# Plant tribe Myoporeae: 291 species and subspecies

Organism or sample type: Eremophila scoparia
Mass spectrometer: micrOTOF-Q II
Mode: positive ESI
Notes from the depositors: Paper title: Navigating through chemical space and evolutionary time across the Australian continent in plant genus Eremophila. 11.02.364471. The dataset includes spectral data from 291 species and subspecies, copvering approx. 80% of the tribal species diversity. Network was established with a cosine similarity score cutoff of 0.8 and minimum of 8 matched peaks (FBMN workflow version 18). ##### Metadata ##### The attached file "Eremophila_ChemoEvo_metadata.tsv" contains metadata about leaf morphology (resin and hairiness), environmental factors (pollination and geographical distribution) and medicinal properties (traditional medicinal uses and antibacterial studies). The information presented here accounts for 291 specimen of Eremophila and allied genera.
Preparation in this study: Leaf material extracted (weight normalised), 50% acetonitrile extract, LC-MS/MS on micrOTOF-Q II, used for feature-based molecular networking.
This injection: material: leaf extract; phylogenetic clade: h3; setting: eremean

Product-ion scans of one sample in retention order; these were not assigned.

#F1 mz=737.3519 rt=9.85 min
147.040 (62), 189.132 (53), 191.100 (81), 231.140 (84), 232.141 (74), 249.149 (104), 309.170 (999), 310.175 (294)

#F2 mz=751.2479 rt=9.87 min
149.098 (428), 150.096 (117), 167.107 (102), 203.110 (91), 219.101 (999), 220.105 (146), 221.112 (165), 293.137 (92), 311.147 (704), 312.150 (102), 325.135 (92), 327.153 (95), 367.183 (129), 368.190 (115)

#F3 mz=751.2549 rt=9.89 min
149.097 (669), 150.095 (62), 167.106 (89), 203.106 (81), 219.101 (999), 220.110 (87), 221.114 (62), 237.110 (60), 311.149 (408), 312.149 (195), 325.132 (70), 327.156 (83), 341.134 (74), 367.201 (62)

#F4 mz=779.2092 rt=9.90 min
177.054 (999), 178.056 (98), 205.161 (55), 219.103 (424), 220.108 (67), 325.159 (75), 339.108 (72), 395.141 (144), 396.163 (72), 537.274 (47)

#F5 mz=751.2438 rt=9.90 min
149.096 (632), 150.104 (78), 203.106 (74), 219.100 (999), 220.100 (225), 237.108 (62), 311.147 (474), 312.147 (144), 325.138 (115), 327.157 (82), 367.181 (162), 368.189 (90), 529.254 (64), 626.788 (62)

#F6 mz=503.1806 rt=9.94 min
99.046 (42), 148.025 (46), 149.097 (108), 150.101 (49), 163.040 (999), 164.044 (109), 191.140 (46), 197.123 (46), 257.168 (55), 305.141 (86), 323.186 (44), 405.284 (37)

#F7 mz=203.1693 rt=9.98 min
69.070 (159), 81.070 (223), 91.056 (202), 93.069 (225), 95.085 (279), 105.069 (999), 107.085 (237), 109.101 (271), 119.085 (705), 121.100 (169), 131.084 (161), 133.102 (599), 145.101 (147), 147.115 (288)

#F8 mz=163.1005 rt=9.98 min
77.039 (56), 79.054 (129), 91.062 (37), 103.054 (32), 105.065 (40), 106.074 (30), 107.050 (999), 108.050 (114), 116.056 (39), 135.084 (35)

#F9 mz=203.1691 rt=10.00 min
67.054 (213), 79.053 (168), 81.069 (246), 91.053 (336), 93.070 (225), 95.086 (248), 105.070 (999), 107.084 (172), 109.097 (172), 119.085 (702), 121.100 (195), 133.101 (644), 145.102 (214), 147.116 (387)

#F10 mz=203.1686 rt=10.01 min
67.054 (209), 79.053 (170), 81.069 (305), 91.055 (381), 93.070 (250), 95.087 (329), 105.070 (999), 107.086 (201), 119.087 (499), 121.100 (176), 133.100 (535), 147.115 (372), 148.119 (173), 161.130 (198)

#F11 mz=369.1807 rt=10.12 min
133.100 (62), 135.084 (68), 147.081 (55), 161.095 (96), 162.102 (64), 171.116 (54), 189.129 (189), 190.132 (54), 197.130 (104), 201.125 (68), 204.150 (104), 215.144 (999), 216.149 (435), 217.151 (70)

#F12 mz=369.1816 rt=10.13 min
133.101 (54), 135.082 (95), 157.102 (44), 159.080 (47), 161.095 (72), 173.098 (70), 187.149 (49), 189.127 (183), 197.132 (104), 204.149 (72), 215.143 (999), 216.149 (422), 217.155 (72), 233.154 (80)

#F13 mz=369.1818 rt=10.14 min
133.101 (45), 135.081 (70), 147.084 (49), 159.084 (49), 161.096 (58), 173.095 (94), 189.125 (133), 191.141 (45), 197.131 (73), 204.150 (50), 215.143 (999), 216.148 (469), 232.145 (57), 233.151 (80)

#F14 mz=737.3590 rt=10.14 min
215.142 (260), 216.145 (88), 231.137 (31), 249.145 (50), 275.165 (75), 309.170 (999), 310.174 (147), 369.189 (43)

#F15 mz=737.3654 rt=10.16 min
215.142 (320), 216.144 (63), 249.149 (81), 275.167 (53), 309.168 (999), 310.173 (178), 369.186 (47)

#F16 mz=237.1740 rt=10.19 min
93.071 (158), 97.065 (282), 107.087 (160), 109.100 (234), 111.082 (676), 119.084 (197), 135.079 (174), 147.121 (225), 163.111 (294), 189.127 (514), 190.131 (162), 204.151 (835), 219.175 (999), 220.179 (167)

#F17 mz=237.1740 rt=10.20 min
93.070 (147), 97.064 (225), 109.102 (110), 111.080 (701), 119.086 (139), 135.081 (179), 145.102 (111), 147.115 (215), 163.108 (160), 189.128 (433), 204.151 (957), 205.156 (130), 219.173 (999), 220.179 (245)

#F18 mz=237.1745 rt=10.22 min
97.065 (204), 105.069 (280), 107.086 (123), 111.080 (622), 121.102 (141), 135.079 (114), 147.118 (244), 159.118 (106), 163.113 (174), 189.127 (305), 204.149 (800), 205.156 (133), 219.174 (999), 220.175 (201)

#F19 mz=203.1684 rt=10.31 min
69.069 (113), 79.053 (103), 81.068 (272), 91.053 (245), 93.069 (123), 95.084 (187), 105.070 (999), 107.084 (185), 109.099 (185), 119.084 (397), 121.099 (70), 133.102 (474), 145.100 (82), 147.117 (182)

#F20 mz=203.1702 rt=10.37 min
67.056 (146), 69.069 (110), 79.054 (159), 81.069 (198), 91.054 (294), 93.070 (149), 95.085 (322), 105.071 (999), 106.073 (226), 109.104 (183), 119.085 (510), 133.102 (395), 147.120 (291), 161.131 (164)

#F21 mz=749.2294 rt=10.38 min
137.056 (69), 149.096 (999), 150.099 (196), 167.096 (38), 175.072 (58), 205.079 (63), 219.099 (42), 235.093 (102), 236.100 (58), 311.153 (73), 323.123 (50), 325.130 (77), 341.125 (101), 343.148 (39)

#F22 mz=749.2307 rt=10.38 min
121.100 (38), 137.062 (66), 147.075 (38), 149.095 (999), 150.100 (148), 175.070 (79), 187.071 (45), 209.149 (40), 235.098 (69), 311.144 (116), 341.135 (138), 342.140 (40), 343.139 (39), 669.284 (40)

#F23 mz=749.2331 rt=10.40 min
121.101 (39), 137.060 (56), 149.096 (999), 150.098 (180), 175.078 (34), 205.088 (33), 219.102 (58), 235.095 (79), 311.141 (89), 323.123 (42), 341.133 (111), 343.139 (36)

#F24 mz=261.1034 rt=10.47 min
77.041 (91), 79.053 (352), 107.050 (183), 107.082 (102), 109.027 (999), 110.029 (82), 111.040 (57), 119.079 (75), 187.070 (54)

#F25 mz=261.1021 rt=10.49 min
77.036 (100), 79.054 (319), 93.068 (63), 105.071 (57), 107.049 (404), 109.028 (999), 110.030 (88), 111.044 (168), 119.086 (139), 121.065 (83), 133.068 (61), 147.103 (84), 161.061 (91), 167.085 (55)

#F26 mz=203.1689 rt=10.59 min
67.055 (172), 79.059 (205), 81.068 (202), 91.052 (379), 93.068 (177), 95.086 (360), 105.069 (999), 107.085 (175), 109.101 (309), 119.085 (627), 121.099 (172), 133.100 (322), 147.120 (239), 161.135 (159)

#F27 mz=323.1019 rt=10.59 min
83.046 (83), 117.032 (56), 145.030 (261), 146.031 (65), 177.052 (999), 178.057 (122), 179.062 (47)

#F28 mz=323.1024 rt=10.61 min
117.035 (47), 145.029 (236), 149.057 (40), 177.055 (999), 178.059 (159)

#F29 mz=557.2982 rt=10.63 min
161.090 (149), 173.094 (299), 175.107 (78), 177.093 (79), 202.141 (63), 215.143 (999), 216.146 (203), 233.151 (372), 251.163 (108), 276.238 (50)

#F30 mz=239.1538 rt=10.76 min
69.070 (198), 79.054 (216), 93.070 (586), 95.086 (503), 105.071 (404), 107.085 (481), 109.067 (224), 109.102 (326), 117.070 (244), 119.086 (460), 133.099 (310), 135.116 (999), 163.111 (415), 175.148 (205)
